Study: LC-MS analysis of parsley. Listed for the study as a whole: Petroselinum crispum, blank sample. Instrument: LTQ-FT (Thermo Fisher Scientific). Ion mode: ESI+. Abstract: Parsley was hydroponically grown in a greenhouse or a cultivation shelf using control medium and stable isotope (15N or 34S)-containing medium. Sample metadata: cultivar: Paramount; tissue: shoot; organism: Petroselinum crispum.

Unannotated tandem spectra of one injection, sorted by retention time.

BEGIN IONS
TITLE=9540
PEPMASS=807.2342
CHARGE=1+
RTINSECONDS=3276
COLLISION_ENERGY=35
271.0668 92
313.1132 2
433.1078 7
475.1594 2
519.0988 100
559.2182 11
721.1432 2
789.1423 3
END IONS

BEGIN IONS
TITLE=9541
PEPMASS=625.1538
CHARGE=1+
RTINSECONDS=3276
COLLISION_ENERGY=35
177.0857 23
287.0701 100
301.0859 3
303.1243 2
321.0285 4
329.1175 31
339.0226 76
365.1616 2
395.1770 10
449.1995 3
487.2432 3
570.9609 2
581.2401 3
589.2794 3
606.3795 10
607.2991 24
END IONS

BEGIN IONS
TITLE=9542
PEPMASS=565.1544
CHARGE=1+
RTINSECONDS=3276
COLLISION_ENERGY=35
271.0644 100
403.1324 4
433.1357 40
547.1919 4
END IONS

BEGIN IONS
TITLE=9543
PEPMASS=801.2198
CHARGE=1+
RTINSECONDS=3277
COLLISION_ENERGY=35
285.9808 11
301.0728 100
783.2266 7
END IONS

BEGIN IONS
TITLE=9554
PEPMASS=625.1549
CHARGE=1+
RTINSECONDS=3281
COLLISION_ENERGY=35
176.9863 27
287.0723 100
320.9580 3
329.1285 32
339.0599 81
395.1010 11
413.2458 3
431.2085 2
449.0399 2
487.2160 3
571.0922 2
589.0810 2
607.1677 17
END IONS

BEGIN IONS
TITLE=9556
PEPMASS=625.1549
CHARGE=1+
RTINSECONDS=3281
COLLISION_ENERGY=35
176.9131 38
287.1580 53
288.0600 54
329.1393 53
330.0914 95
338.8787 25
340.2219 30
353.0227 9
354.2704 9
365.2691 10
384.0282 9
395.0272 29
396.1662 46
413.2202 12
431.3630 17
487.7375 19
488.3666 9
554.3170 8
571.9747 12
581.9942 8
590.0652 14
608.1757 100
END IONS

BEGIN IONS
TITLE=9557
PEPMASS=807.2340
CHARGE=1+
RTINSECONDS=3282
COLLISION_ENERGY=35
271.0541 100
313.1594 3
433.0793 3
519.0306 87
541.2800 2
559.1812 15
789.3847 2
END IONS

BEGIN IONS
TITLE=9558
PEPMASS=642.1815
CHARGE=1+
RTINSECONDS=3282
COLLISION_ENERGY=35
271.0695 18
285.2360 7
461.2915 7
468.0589 14
474.4482 8
479.9861 13
480.9929 13
482.9711 8
500.4531 11
510.1556 8
552.2314 7
561.1494 13
570.2285 10
576.4397 11
579.0219 9
588.4807 17
594.6513 9
598.5941 20
605.2632 10
614.1463 8
623.2875 16
624.2609 100
END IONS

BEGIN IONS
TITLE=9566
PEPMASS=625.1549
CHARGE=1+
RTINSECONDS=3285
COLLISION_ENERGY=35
177.0993 26
287.0696 100
321.1323 3
329.0954 26
339.1105 78
395.1868 10
431.1981 2
606.6484 3
607.2672 13
END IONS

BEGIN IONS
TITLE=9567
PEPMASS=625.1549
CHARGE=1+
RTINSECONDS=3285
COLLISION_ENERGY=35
176.9384 28
177.9560 20
287.0626 100
288.0949 81
302.1801 4
329.0666 44
330.1821 55
339.0567 71
340.0695 71
354.2014 8
378.1447 3
384.0955 3
395.0469 14
396.1948 27
414.0441 8
432.2438 7
487.4993 3
488.2359 6
506.1703 9
572.1602 10
590.0527 5
608.1543 74
END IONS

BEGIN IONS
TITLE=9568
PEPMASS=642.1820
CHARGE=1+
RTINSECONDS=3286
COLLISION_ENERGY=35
262.1630 7
284.0358 10
287.2547 7
323.0894 7
342.3310 11
385.7874 17
391.1146 16
417.0659 9
459.1169 28
460.2380 13
461.7014 12
472.2133 7
500.4294 14
556.4025 13
560.9261 28
566.1861 9
588.3535 9
597.2758 24
598.3823 10
605.0351 7
623.3348 100
624.1791 62
END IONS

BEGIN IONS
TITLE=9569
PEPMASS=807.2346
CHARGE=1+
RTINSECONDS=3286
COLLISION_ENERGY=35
271.0101 100
313.0931 3
367.1254 2
433.1226 2
519.0269 85
520.2031 2
541.2402 2
559.1058 18
789.0538 3
END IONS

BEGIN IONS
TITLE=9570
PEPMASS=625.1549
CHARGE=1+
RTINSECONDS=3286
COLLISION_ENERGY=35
177.1989 28
179.0632 15
287.1870 43
288.0923 65
289.0358 66
329.0261 40
330.0766 18
331.2070 54
338.8892 42
340.0579 44
341.1905 59
397.2255 33
432.2542 12
507.0229 12
554.4375 12
573.2095 12
579.1624 10
583.3859 61
590.8891 29
595.3415 12
609.1278 100
612.3279 13
END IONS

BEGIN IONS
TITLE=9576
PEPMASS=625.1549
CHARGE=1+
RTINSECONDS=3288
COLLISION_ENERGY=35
177.0197 38
178.0966 21
287.0898 100
288.1755 83
321.1689 5
329.1056 38
330.1491 59
339.1193 62
340.0862 62
354.1702 6
366.1724 5
395.2152 10
396.2134 29
431.2193 6
432.0764 5
449.1908 4
488.1588 10
572.1251 8
581.2873 4
589.9005 6
607.4169 15
608.1169 71
END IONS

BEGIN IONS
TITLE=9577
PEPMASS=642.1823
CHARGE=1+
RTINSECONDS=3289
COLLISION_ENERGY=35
233.8012 6
294.1723 12
323.2918 11
376.0080 9
453.5155 8
462.7979 13
480.4227 15
569.2449 9
576.5374 19
583.3317 12
595.4281 9
596.3196 7
597.4205 18
598.3150 7
605.0603 10
609.4818 12
613.2151 7
615.0751 16
623.2642 16
624.2078 100
625.4283 18
627.3411 32
END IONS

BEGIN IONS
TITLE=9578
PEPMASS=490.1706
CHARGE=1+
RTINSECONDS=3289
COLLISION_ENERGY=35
146.9679 16
221.0581 8
238.9841 2
262.7704 3
294.7823 3
309.0363 59
352.9879 3
367.1573 4
382.3183 2
417.1128 4
429.2145 4
430.9901 5
443.3736 3
454.9945 5
460.4108 3
471.6551 10
472.5290 21
473.2895 100
480.5016 4
END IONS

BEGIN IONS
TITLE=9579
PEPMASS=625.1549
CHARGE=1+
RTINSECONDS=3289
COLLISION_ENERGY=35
177.2203 7
178.0793 8
205.2032 10
279.2625 14
286.9899 52
288.0840 50
289.1118 30
329.0110 21
330.1197 27
331.1878 29
339.0923 45
340.0788 46
341.2446 42
395.2217 8
397.2058 20
451.3769 7
463.2084 12
505.0587 8
507.2092 15
583.3022 13
599.0755 13
609.1598 100
END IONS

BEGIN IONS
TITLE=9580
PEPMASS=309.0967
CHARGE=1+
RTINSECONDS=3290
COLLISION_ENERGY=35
137.0958 2
146.9592 100
164.9607 9
291.1078 15
END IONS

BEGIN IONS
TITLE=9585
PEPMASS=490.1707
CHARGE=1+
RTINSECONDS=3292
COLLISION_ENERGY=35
147.0185 12
250.2529 3
283.2169 4
302.2602 3
309.0085 77
328.7670 3
344.1270 3
353.2482 3
366.8867 3
370.3938 2
376.1827 9
383.2652 4
426.2007 6
428.0524 4
429.0967 10
430.3085 3
461.3681 3
462.9684 4
472.0467 48
473.2143 100
476.2043 3
END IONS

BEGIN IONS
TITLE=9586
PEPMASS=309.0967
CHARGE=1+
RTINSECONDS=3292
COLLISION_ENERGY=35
146.9701 100
164.9757 6
291.0718 15
END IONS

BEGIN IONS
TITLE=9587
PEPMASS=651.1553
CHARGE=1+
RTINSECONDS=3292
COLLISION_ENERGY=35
271.0956 100
272.0564 76
403.1116 2
404.1174 3
433.0865 4
434.1227 4
475.2964 3
476.1902 4
519.2658 44
520.2092 65
565.1777 4
566.1888 9
END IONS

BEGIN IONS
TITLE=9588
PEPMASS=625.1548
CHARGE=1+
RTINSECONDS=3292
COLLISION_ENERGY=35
177.1705 10
177.8928 11
288.0952 14
289.0682 8
322.1556 8
329.0856 41
330.0745 25
331.0851 11
341.1194 20
349.3295 8
379.3730 12
396.2437 9
397.1770 8
415.0627 10
433.2342 25
467.2752 7
469.3357 15
497.2983 14
541.5802 10
583.3505 34
591.2084 10
609.2289 100
END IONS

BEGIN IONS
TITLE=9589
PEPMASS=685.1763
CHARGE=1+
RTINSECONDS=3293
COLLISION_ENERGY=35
207.0754 71
235.0474 2
270.9709 76
285.1606 3
302.1565 3
317.0851 100
333.0818 2
351.0368 7
359.1287 20
369.0064 68
425.2449 3
433.1362 13
461.1794 5
479.0977 5
523.2249 3
631.1252 3
649.1353 4
652.1857 3
666.2832 17
667.2631 17
END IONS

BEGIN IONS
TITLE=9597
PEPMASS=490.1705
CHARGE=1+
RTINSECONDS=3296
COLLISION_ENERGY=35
147.0849 28
278.7893 5
283.1466 3
298.2419 5
309.2221 8
342.2823 3
348.1186 4
400.2877 5
417.3067 3
427.9616 3
429.1215 4
431.0255 5
443.7536 8
444.9046 3
446.0781 3
457.3764 3
463.5511 3
470.8972 6
472.1057 30
473.1478 100
473.7581 7
481.0246 7
END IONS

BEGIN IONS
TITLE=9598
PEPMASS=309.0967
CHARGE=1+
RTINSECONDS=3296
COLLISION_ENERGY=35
146.9801 100
165.0596 4
291.0966 15
END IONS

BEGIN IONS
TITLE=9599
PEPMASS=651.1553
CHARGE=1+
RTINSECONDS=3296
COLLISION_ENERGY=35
271.0801 100
272.1129 59
433.0782 4
434.0750 4
475.1386 2
476.2075 3
519.1204 40
520.1287 56
565.0377 4
565.9952 6
634.1115 2
END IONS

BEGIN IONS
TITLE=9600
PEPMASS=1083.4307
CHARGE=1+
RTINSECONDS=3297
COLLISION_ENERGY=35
331.1631 3
349.0169 3
379.2003 5
385.1861 3
403.4235 6
432.9881 9
439.2083 3
519.0123 32
553.2425 4
626.8478 3
663.0159 7
673.2723 12
681.1384 2
751.2704 2
817.3163 2
835.2841 15
885.3564 2
903.0793 5
921.2555 100
986.7961 3
1038.8817 4
1065.2498 5
END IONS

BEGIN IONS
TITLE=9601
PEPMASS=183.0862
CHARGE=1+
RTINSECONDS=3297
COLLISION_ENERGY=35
68.9619 4
98.9332 2
110.9812 3
123.0105 2
128.9845 11
136.9713 3
141.9148 6
146.9769 61
164.9642 100
END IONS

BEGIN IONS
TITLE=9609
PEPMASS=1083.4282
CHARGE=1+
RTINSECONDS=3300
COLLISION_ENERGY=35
348.9329 5
367.3481 3
379.0437 5
397.1660 3
415.4259 4
433.0549 18
445.1156 4
519.1954 67
555.3029 3
655.3055 10
673.1970 13
680.9877 10
733.7526 3
835.2799 6
863.4684 3
903.4084 9
921.2150 100
950.9843 6
975.2078 5
997.2864 5
1046.7595 3
1065.3188 15
END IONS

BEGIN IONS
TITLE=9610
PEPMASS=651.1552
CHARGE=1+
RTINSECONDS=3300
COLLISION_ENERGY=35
271.0300 100
272.0942 75
403.1247 2
404.2065 2
433.0878 4
434.1427 5
476.2150 3
519.0692 33
520.0775 70
565.0491 3
566.0424 7
634.1761 2
END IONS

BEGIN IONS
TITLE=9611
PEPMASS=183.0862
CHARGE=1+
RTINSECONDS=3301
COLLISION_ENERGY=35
68.9623 3
98.9122 3
110.9768 3
128.9171 10
137.0084 3
141.9710 8
146.9843 55
164.9328 100
END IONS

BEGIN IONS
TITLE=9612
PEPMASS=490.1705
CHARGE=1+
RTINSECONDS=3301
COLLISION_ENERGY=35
146.9852 25
147.9381 16
270.9634 10
283.1348 10
296.8530 12
309.0096 37
321.3639 12
327.3564 11
331.1569 17
410.0560 22
417.1813 13
425.0589 22
430.9793 26
433.2829 14
447.3296 14
451.7063 10
455.2987 10
459.1578 13
463.1763 19
466.2171 14
473.2630 100
474.3256 46
END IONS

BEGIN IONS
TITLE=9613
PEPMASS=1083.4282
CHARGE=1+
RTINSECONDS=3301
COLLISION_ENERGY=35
386.1353 6
432.9691 15
434.1520 21
519.0819 57
519.9868 35
561.6505 5
656.2980 17
673.9105 30
674.5283 13
682.3067 7
812.3491 7
836.3173 13
904.0001 19
921.2570 13
922.2770 100
952.3947 6
968.7622 9
1024.4789 5
1039.6980 30
1040.5454 20
1048.2957 6
1066.3422 4
END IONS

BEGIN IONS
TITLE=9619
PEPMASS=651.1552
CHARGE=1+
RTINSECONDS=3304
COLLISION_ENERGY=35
271.0527 100
433.0981 5
475.0807 3
519.0687 58
565.0958 6
END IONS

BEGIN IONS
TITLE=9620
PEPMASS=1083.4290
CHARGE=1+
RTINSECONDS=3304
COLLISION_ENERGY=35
361.2124 4
385.3607 3
403.2252 4
433.0710 9
519.1716 77
582.0292 3
655.3661 6
663.1213 3
673.4261 13
680.9242 12
731.6500 3
733.3085 3
795.1718 3
817.3630 3
835.0914 14
902.9960 10
921.3110 100
959.5455 2
1020.8154 3
1039.6184 12
1053.4771 2
1064.7505 11
END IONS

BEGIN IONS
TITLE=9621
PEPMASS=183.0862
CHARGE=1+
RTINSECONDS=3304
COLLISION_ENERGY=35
68.9146 4
98.9323 2
110.9571 3
128.9637 10
141.9587 6
146.9936 56
164.9668 100
END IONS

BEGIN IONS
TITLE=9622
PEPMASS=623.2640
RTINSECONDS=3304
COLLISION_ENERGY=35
197.1887 7
199.1185 7
211.0583 7
227.1828 8
229.0484 22
244.1368 14
245.1902 6
257.1267 17
260.1718 17
275.1260 69
283.1928 7
285.2326 7
289.2222 5
301.2675 25
305.1481 7
317.1572 34
319.0954 43
457.3713 5
561.2623 5
586.7978 5
587.4160 26
605.2007 100
END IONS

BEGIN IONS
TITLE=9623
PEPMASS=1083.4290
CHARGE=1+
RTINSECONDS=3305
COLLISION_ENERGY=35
313.1119 19
379.4106 11
397.2226 6
398.3948 12
415.0553 8
416.2725 15
416.8965 10
418.3748 8
433.1929 14
502.1090 12
518.9908 100
520.3553 38
640.3644 13
674.1856 45
682.2209 10
847.8800 12
903.3615 6
921.7369 80
922.3818 100
1029.9327 6
1040.4136 14
1066.4333 17
END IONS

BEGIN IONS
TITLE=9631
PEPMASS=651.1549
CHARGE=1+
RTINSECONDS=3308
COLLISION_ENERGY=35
271.0570 100
403.1478 2
433.0923 5
475.2136 3
519.0346 57
565.2142 5
END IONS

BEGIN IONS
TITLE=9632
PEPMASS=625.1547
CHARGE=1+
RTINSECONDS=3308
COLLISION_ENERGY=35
177.0437 30
199.1446 12
229.1989 17
230.1126 14
244.0625 15
257.0737 13
261.1780 16
275.1161 50
276.2296 45
287.1415 90
301.1842 26
302.1418 17
317.1113 37
318.1017 23
319.1812 31
320.1590 31
329.1811 32
339.1240 92
588.2139 37
589.2039 16
606.2025 100
607.1871 72
END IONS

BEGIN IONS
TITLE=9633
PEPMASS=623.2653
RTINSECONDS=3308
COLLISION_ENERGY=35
197.1391 7
199.1111 5
211.2090 5
213.0776 7
227.1004 8
229.0762 19
230.1761 4
244.1024 16
245.2805 8
257.1801 21
260.2480 18
275.1104 67
283.2234 8
285.1484 7
289.3243 4
301.2719 20
305.1648 5
317.1196 30
319.0728 45
561.2718 4
587.1710 32
605.1783 100
END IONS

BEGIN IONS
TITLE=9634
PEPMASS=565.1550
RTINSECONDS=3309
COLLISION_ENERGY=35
271.0732 100
315.1071 10
316.0747 16
317.1242 5
403.1275 3
433.0341 43
478.0700 7
479.1291 2
547.2330 3
END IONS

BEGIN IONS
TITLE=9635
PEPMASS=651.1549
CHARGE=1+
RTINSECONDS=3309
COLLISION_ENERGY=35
271.0402 100
272.0510 75
273.0623 56
405.1790 2
433.1606 3
434.1946 3
435.1575 9
476.4132 3
477.2098 6
519.1320 17
520.1689 31
521.0956 99
566.0611 3
567.1116 11
609.2832 5
617.1944 2
635.2662 15
END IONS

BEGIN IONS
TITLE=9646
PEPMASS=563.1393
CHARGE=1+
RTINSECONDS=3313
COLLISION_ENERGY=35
315.1066 100
477.0538 27
519.1672 6
545.1995 4
END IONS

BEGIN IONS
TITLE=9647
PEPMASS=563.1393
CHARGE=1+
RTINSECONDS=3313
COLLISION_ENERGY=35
271.0621 100
315.1229 18
316.1153 29
317.2370 9
403.1795 4
433.0506 43
477.2186 2
478.0694 9
479.1486 3
520.0865 3
547.2053 2
END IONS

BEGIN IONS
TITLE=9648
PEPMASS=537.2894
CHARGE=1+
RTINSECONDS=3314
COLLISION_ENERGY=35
199.1872 10
265.3319 7
269.0566 10
289.0480 14
291.0809 7
315.3072 8
319.3378 10
349.4232 7
374.9957 25
377.3586 9
384.9311 9
417.2540 13
425.1481 9
436.2900 9
465.2599 17
491.3513 33
493.1547 100
504.0475 10
514.6057 8
519.1760 86
520.0490 21
521.3584 16
END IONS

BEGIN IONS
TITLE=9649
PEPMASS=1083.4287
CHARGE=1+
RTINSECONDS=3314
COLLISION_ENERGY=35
367.3113 5
433.9731 4
476.1705 4
518.9987 42
520.0677 31
616.2211 5
634.5151 15
682.0834 8
716.3189 6
724.2859 4
774.4586 6
796.2864 4
855.5159 8
901.5513 4
903.1222 8
907.5240 4
921.1470 46
922.2539 100
1003.9309 8
1048.5303 8
1065.2670 8
1066.5635 11
END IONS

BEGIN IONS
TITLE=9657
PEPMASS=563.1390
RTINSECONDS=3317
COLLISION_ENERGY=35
315.0937 100
477.1033 25
519.0979 6
545.2331 4
END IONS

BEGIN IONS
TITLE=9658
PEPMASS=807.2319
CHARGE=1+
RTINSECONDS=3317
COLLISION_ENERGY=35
253.1834 5
271.0385 100
289.1348 19
433.0569 6
475.0115 3
519.0543 82
559.1650 17
763.0778 2
789.3321 3
END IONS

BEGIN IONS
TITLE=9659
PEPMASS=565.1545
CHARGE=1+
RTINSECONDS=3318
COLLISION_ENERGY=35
271.0883 100
315.1225 17
316.1486 26
317.1593 6
403.3253 3
433.0776 42
477.2331 3
478.0878 10
479.0742 3
520.1732 2
546.3360 2
547.1747 2
END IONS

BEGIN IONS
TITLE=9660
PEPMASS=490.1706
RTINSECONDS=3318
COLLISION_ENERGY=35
146.9673 12
165.1931 6
221.0247 4
234.9740 8
239.1431 2
269.0001 5
308.9798 17
326.0859 4
342.2966 5
356.1005 8
367.3268 5
385.2580 3
397.0945 3
410.7681 2
429.1721 11
430.3434 3
454.7162 2
458.5301 2
464.9559 5
471.3090 7
472.3956 37
473.2357 100
END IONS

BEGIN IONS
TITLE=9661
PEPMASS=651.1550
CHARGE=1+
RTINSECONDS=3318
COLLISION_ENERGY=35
271.0460 100
272.0378 65
273.1477 57
403.0097 2
405.4217 2
432.9388 2
434.1833 3
435.1128 7
477.2050 4
519.1768 18
520.2086 33
521.1374 81
566.1943 4
567.1871 8
617.0887 3
621.1895 3
635.3292 10
END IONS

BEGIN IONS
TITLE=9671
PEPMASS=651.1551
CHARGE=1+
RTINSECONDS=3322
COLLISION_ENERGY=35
271.1290 100
272.1200 76
404.1421 2
433.1207 2
434.1880 5
476.1716 4
502.1932 2
519.2039 32
520.2327 73
565.0798 3
566.1536 8
END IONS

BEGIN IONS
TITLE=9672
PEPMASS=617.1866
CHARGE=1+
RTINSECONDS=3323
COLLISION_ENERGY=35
267.2052 7
268.2294 6
287.3099 7
292.7964 8
383.3279 9
399.8199 7
447.1047 8
449.0922 6
455.3812 6
493.2103 7
531.0900 9
536.3041 8
553.2002 10
555.1432 9
563.1903 8
564.3593 7
571.3963 10
573.2498 25
581.2828 14
586.1509 5
589.4375 9
599.1258 100
END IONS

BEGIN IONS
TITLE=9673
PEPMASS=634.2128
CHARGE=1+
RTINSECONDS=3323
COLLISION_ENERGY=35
271.0222 14
291.3193 18
424.9012 3
434.7042 5
452.8925 100
572.1340 2
589.3214 2
590.3842 6
615.4149 22
616.1229 29
616.7263 34
END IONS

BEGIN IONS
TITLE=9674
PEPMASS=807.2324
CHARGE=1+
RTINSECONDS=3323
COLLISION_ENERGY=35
253.1283 7
271.0428 93
289.1128 22
432.9677 7
475.2449 3
519.0884 100
559.1685 15
675.0945 2
762.3870 2
788.9756 5
END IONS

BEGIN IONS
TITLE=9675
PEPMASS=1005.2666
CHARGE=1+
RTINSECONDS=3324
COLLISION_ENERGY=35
519.0933 17
974.4672 7
975.1299 100
987.0430 14
END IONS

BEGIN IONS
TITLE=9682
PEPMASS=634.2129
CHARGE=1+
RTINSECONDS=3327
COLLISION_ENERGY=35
270.8929 11
288.9847 4
291.2060 10
309.1471 3
434.5244 5
452.4042 35
453.1075 100
589.3245 3
614.1981 2
615.5052 28
616.4455 87
END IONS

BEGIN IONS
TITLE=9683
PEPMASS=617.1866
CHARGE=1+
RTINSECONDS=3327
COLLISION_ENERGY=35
205.2193 5
291.2678 5
369.1536 9
395.0807 15
423.2267 26
434.8580 13
437.1417 7
451.3281 7
455.0215 9
489.4608 6
499.2973 5
527.5272 7
536.2967 18
553.4794 8
557.2350 8
572.2204 12
573.3323 22
581.6182 7
585.2839 22
589.3608 23
599.1339 100
599.8099 13
END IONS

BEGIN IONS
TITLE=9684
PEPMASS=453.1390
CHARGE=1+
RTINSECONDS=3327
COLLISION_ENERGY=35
147.0332 100
164.9968 3
187.0538 3
231.0880 3
255.0083 5
271.2273 6
291.0930 63
299.1983 4
309.0666 11
351.2031 7
417.2044 5
430.7515 2
434.4159 3
435.0510 12
END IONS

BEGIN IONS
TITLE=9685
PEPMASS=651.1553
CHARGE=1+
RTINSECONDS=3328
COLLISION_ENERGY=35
271.0491 100
272.0785 73
403.2267 2
404.1856 2
433.1653 4
434.1927 5
475.1920 2
476.1271 5
519.0857 38
520.1876 66
565.1071 3
566.0339 7
END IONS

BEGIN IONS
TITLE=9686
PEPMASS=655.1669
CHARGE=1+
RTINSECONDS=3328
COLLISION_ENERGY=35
271.0847 7
272.0547 8
273.0997 6
274.1049 4
317.2170 100
321.1976 3
339.1105 45
359.1608 33
425.1485 8
443.0598 2
461.1298 2
479.2098 3
491.0998 19
520.1970 2
521.1435 6
522.1020 8
523.2237 2
553.0352 4
593.3621 2
611.2646 3
636.4818 5
637.1558 16
END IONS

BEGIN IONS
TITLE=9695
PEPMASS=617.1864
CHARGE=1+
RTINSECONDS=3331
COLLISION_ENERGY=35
295.2961 11
351.0734 4
357.2536 5
395.0510 5
396.1908 6
397.2330 18
411.4257 7
423.3005 100
437.4269 20
459.1774 5
485.5870 4
521.6547 4
526.7958 6
534.6132 6
544.9490 5
557.5375 6
571.3700 32
573.3918 22
581.1750 6
585.1577 7
589.4090 5
599.1649 48
END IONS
